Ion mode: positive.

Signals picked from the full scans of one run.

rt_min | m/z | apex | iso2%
2.54 | 737.841 | 1.2e4 | -
2.54 | 594.802 | 7.9e3 | -
2.54 | 371.222 | 9.0e3 | -
2.54 | 598.010 | 6.7e3 | -
2.54 | 462.164 | 6.3e3 | -
2.54 | 497.683 | 5.4e3 | -
2.54 | 415.252 | 3.6e3 | -
2.54 | 436.886 | 3.3e3 | -
2.54 | 490.680 | 3.3e3 | -
2.55 | 709.328 | 1.6e4 | -
2.55 | 784.695 | 1.2e4 | -
2.55 | 416.220 | 1.2e4 | -
2.55 | 482.250 | 9.7e3 | -
2.55 | 731.310 | 9.2e3 | -
2.55 | 785.028 | 8.5e3 | -
2.55 | 485.872 | 8.0e3 | -
2.55 | 598.267 | 7.2e3 | -
2.55 | 720.322 | 5.1e3 | -
2.55 | 623.825 | 4.9e3 | -
2.55 | 364.658 | 4.3e3 | -
2.55 | 415.706 | 4.2e3 | -
2.55 | 471.215 | 4.1e3 | -
2.55 | 728.295 | 4.0e3 | -
2.55 | 654.832 | 3.8e3 | -
2.55 | 473.220 | 3.6e3 | -
2.55 | 797.342 | 3.2e3 | -
2.56 | 344.226 | 1.8e4 | -
2.56 | 365.158 | 6.9e3 | -
2.56 | 236.070 | 4.2e3 | -
2.56 | 130.158 | 3.9e3 | -
2.56 | 392.180 | 1.3e4 | -
2.56 | 552.266 | 4.5e3 | -
2.57 | 421.990 | 3.6e3 | -
2.57 | 422.246 | 3.4e3 | -
2.57 | 347.213 | 4.4e3 | -
2.57 | 547.758 | 4.1e3 | -
2.57 | 424.902 | 3.2e3 | -
2.58 | 255.943 | 1.4e4 | -
2.58 | 154.004 | 4.2e3 | -
2.58 | 417.825 | 3.8e3 | -
2.58 | 272.933 | 7.9e3 | -
2.58 | 332.656 | 6.6e3 | -
2.58 | 231.907 | 6.1e3 | -
2.58 | 358.204 | 3.1e3 | -
2.59 | 539.273 | 7.1e3 | -
2.59 | 118.122 | 7.0e3 | -
2.59 | 513.878 | 5.1e3 | -
2.59 | 559.351 | 4.7e3 | -
2.59 | 429.502 | 4.5e3 | -
2.59 | 513.684 | 3.8e3 | -
2.59 | 246.170 | 6.7e3 | -
2.59 | 409.741 | 6.1e3 | -
2.59 | 583.280 | 6.1e3 | -
2.59 | 429.252 | 5.4e3 | -
2.59 | 407.906 | 3.6e3 | -
2.60 | 416.892 | 8.5e3 | -
2.60 | 554.288 | 3.6e3 | -
2.60 | 394.853 | 3.4e3 | -
2.60 | 295.166 | 3.4e3 | -
2.60 | 344.691 | 3.0e3 | -
2.60 | 621.196 | 1.6e4 | -
2.60 | 993.503 | 1.6e4 | -
2.60 | 827.762 | 1.6e4 | -
2.60 | 834.419 | 1.3e4 | -
2.60 | 993.301 | 1.1e4 | -
2.60 | 710.648 | 1.0e4 | -
2.60 | 494.276 | 9.3e3 | -
2.60 | 621.071 | 7.2e3 | -
2.60 | 715.641 | 6.9e3 | -
2.60 | 994.106 | 6.3e3 | -
2.60 | 694.927 | 3.9e3 | -
2.60 | 423.230 | 3.8e3 | -
2.60 | 529.027 | 3.8e3 | -
2.60 | 394.747 | 3.8e3 | -
2.60 | 834.076 | 3.4e3 | -
2.60 | 528.781 | 3.2e3 | -
2.61 | 621.573 | 1.6e4 | -
2.61 | 993.705 | 1.5e4 | -
2.61 | 828.756 | 1.5e4 | -
2.61 | 827.755 | 1.5e4 | -
2.61 | 362.232 | 1.2e4 | -
2.61 | 834.244 | 1.1e4 | -
2.61 | 993.905 | 1.0e4 | -
2.61 | 834.750 | 9.3e3 | -
2.61 | 715.213 | 7.7e3 | -
2.61 | 715.496 | 7.7e3 | -
2.61 | 494.030 | 7.5e3 | -
2.61 | 621.828 | 6.2e3 | -
2.61 | 452.729 | 5.7e3 | -
2.61 | 840.737 | 4.3e3 | -
2.61 | 715.782 | 4.2e3 | -
2.61 | 993.102 | 3.9e3 | -
2.61 | 695.077 | 3.8e3 | -
2.61 | 660.774 | 3.5e3 | -
2.61 | 770.738 | 3.4e3 | -
2.61 | 835.079 | 3.2e3 | -
2.61 | 679.357 | 3.2e3 | -
2.61 | 460.840 | 3.2e3 | -
2.61 | 720.777 | 3.0e3 | -
2.61 | 448.189 | 1.5e4 | -
2.61 | 715.358 | 8.2e3 | -
2.61 | 362.727 | 5.2e3 | -
2.61 | 416.538 | 4.7e3 | -
2.61 | 671.779 | 4.3e3 | -
2.62 | 389.727 | 1.9e4 | -
2.62 | 433.735 | 1.1e4 | -
2.62 | 403.892 | 9.2e3 | -
2.62 | 512.902 | 5.1e3 | -
2.62 | 656.354 | 3.2e3 | -
2.62 | 314.605 | 1.7e4 | -
2.62 | 605.326 | 1.2e4 | -
2.62 | 516.777 | 1.1e4 | -
2.62 | 664.367 | 7.7e3 | -
2.62 | 492.769 | 7.2e3 | -
2.62 | 492.517 | 6.1e3 | -
2.62 | 177.137 | 4.4e3 | -
2.62 | 210.072 | 3.8e3 | -
2.62 | 357.504 | 3.5e3 | -
2.62 | 336.246 | 3.3e3 | -
2.63 | 575.342 | 1.6e4 | -
2.63 | 498.529 | 1.2e4 | -
2.63 | 498.781 | 1.0e4 | -
2.63 | 608.312 | 9.4e3 | -
2.63 | 586.331 | 7.9e3 | -
2.63 | 597.321 | 5.5e3 | -
2.63 | 574.695 | 4.9e3 | -
2.63 | 218.974 | 4.4e3 | -
2.63 | 450.590 | 3.7e3 | -
2.63 | 234.607 | 3.5e3 | -
2.63 | 574.294 | 3.3e3 | -
2.63 | 617.314 | 9.6e3 | -
2.63 | 587.333 | 9.5e3 | -
2.63 | 587.585 | 8.9e3 | -
2.63 | 470.275 | 8.0e3 | -
2.63 | 512.257 | 6.0e3 | -
2.63 | 470.070 | 5.9e3 | -
2.63 | 470.473 | 5.5e3 | -
2.63 | 236.999 | 5.2e3 | -
2.63 | 475.989 | 3.2e3 | -
2.63 | 472.982 | 3.2e3 | -
2.64 | 477.247 | 1.0e4 | -
2.64 | 333.698 | 8.7e3 | -
2.64 | 747.378 | 8.6e3 | -
2.64 | 626.331 | 6.4e3 | -
2.64 | 363.960 | 5.9e3 | -
2.64 | 425.488 | 5.2e3 | -
2.64 | 797.857 | 5.0e3 | -
2.64 | 352.674 | 5.0e3 | -
2.64 | 417.892 | 4.5e3 | -
2.64 | 450.919 | 4.3e3 | -
2.64 | 425.736 | 3.8e3 | -
2.64 | 496.754 | 3.8e3 | -
2.64 | 372.694 | 3.4e3 | -
2.64 | 372.946 | 3.3e3 | -
2.64 | 736.390 | 1.5e4 | -
2.64 | 758.372 | 1.3e4 | -
2.64 | 755.363 | 1.1e4 | -
2.64 | 744.374 | 1.0e4 | -
2.64 | 496.585 | 9.3e3 | -
2.64 | 390.803 | 7.3e3 | -
2.64 | 724.359 | 6.6e3 | -
2.64 | 520.321 | 6.5e3 | -
2.64 | 666.389 | 5.8e3 | -
2.64 | 391.004 | 4.9e3 | -
2.64 | 494.774 | 4.6e3 | -
2.64 | 327.521 | 4.4e3 | -
2.64 | 488.001 | 3.8e3 | -
2.64 | 800.858 | 3.4e3 | -
2.64 | 509.240 | 3.2e3 | -
2.65 | 391.949 | 7.3e3 | -
2.65 | 390.599 | 7.3e3 | -
2.65 | 190.089 | 6.6e3 | -
2.65 | 488.252 | 4.3e3 | -
2.65 | 325.837 | 3.7e3 | -
2.65 | 670.335 | 3.4e3 | -
2.65 | 452.266 | 3.2e3 | -
2.65 | 624.834 | 3.0e3 | -
2.65 | 112.978 | 1.6e4 | -
2.65 | 606.316 | 1.0e4 | -
2.65 | 404.550 | 9.8e3 | -
2.65 | 392.201 | 6.4e3 | -
2.65 | 603.315 | 4.8e3 | -
2.65 | 473.472 | 4.2e3 | -
2.66 | 371.227 | 1.7e4 | -
2.66 | 325.207 | 1.1e4 | -
2.66 | 593.912 | 6.8e3 | -
2.66 | 362.239 | 4.5e3 | -
2.66 | 628.302 | 4.3e3 | -
2.66 | 386.870 | 4.2e3 | -
2.66 | 594.309 | 4.2e3 | -
2.66 | 564.261 | 3.2e3 | -
2.66 | 519.768 | 3.1e3 | -
2.66 | 487.807 | 3.1e3 | -
2.67 | 391.199 | 7.3e3 | -
2.67 | 479.599 | 7.3e3 | -
2.67 | 594.108 | 6.4e3 | -
2.67 | 430.252 | 4.8e3 | -
2.67 | 593.712 | 4.3e3 | -
2.67 | 409.183 | 3.9e3 | -
2.67 | 372.225 | 3.1e3 | -
